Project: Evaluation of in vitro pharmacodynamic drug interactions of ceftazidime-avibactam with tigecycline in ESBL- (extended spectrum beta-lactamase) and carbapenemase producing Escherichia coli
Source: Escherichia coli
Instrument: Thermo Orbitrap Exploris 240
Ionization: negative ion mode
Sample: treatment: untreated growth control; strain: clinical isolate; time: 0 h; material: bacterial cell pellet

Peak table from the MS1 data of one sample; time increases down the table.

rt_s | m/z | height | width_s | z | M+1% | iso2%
306 | 281.2487 | 9.5e5 | 346 | - | - | -
308 | 106.0412 | 2.8e5 | 2 | - | - | -
308 | 306.0581 | 1.0e5 | 11 | - | - | -
309 | 225.7960 | 9.7e4 | 41 | - | - | -
309 | 243.0623 | 4.4e5 | 10 | 1 | 11 | -
311 | 137.1270 | 9.8e4 | 4 | - | - | -
311 | 61.0181 | 2.3e6 | 4 | - | - | -
311 | 141.0170 | 1.5e6 | 4 | - | - | -
311 | 282.2520 | 1.9e5 | 185 | - | - | -
311 | 221.8007 | 1.8e5 | 30 | - | - | -
312 | 223.7985 | 1.7e5 | 42 | - | - | -
312 | 119.0171 | 1.6e5 | 143 | - | - | -
313 | 73.0296 | 7.1e5 | 4 | - | - | -
313 | 212.0906 | 3.2e5 | 14 | 1 | 10 | -
313 | 297.1984 | 2.4e5 | 11 | - | - | -
313 | 290.1812 | 2.3e5 | 11 | 1 | 9 | -
313 | 343.1660 | 2.2e5 | 9 | - | - | -
313 | 219.1077 | 7.2e5 | 14 | 1 | 3 | -
313 | 235.0817 | 2.9e5 | 14 | - | - | -
313 | 267.2331 | 2.6e5 | 339 | - | - | -
313 | 313.1724 | 1.4e5 | 9 | - | - | -
313 | 228.0645 | 1.2e5 | 12 | - | - | -
313 | 357.2075 | 9.8e4 | 9 | - | - | -
313 | 311.0700 | 7.8e4 | 9 | - | - | -
314 | 136.1013 | 9.4e5 | 9 | - | - | -
314 | 131.0908 | 6.4e5 | 11 | - | - | -
314 | 272.9685 | 1.0e5 | 13 | - | - | -
314 | 272.0992 | 9.2e4 | 14 | - | - | -
314 | 350.1901 | 9.1e4 | 8 | - | - | -
314 | 336.1488 | 9.1e4 | 11 | - | - | -
314 | 295.0938 | 1.3e5 | 14 | - | - | -
314 | 235.9537 | 1.2e5 | 24 | - | - | -
314 | 179.0383 | 1.1e5 | 32 | - | - | -
314 | 215.0651 | 7.4e4 | 16 | - | - | -
315 | 61.0182 | 2.2e6 | 4 | - | - | -
315 | 306.1552 | 1.1e5 | 11 | 1 | 13 | -
315 | 233.0926 | 9.8e4 | 11 | - | - | -
315 | 313.9311 | 8.5e4 | 17 | 1 | 22 | -
315 | 316.0787 | 7.6e4 | 9 | 1 | 29 | -
316 | 279.1163 | 2.0e5 | 15 | - | - | -
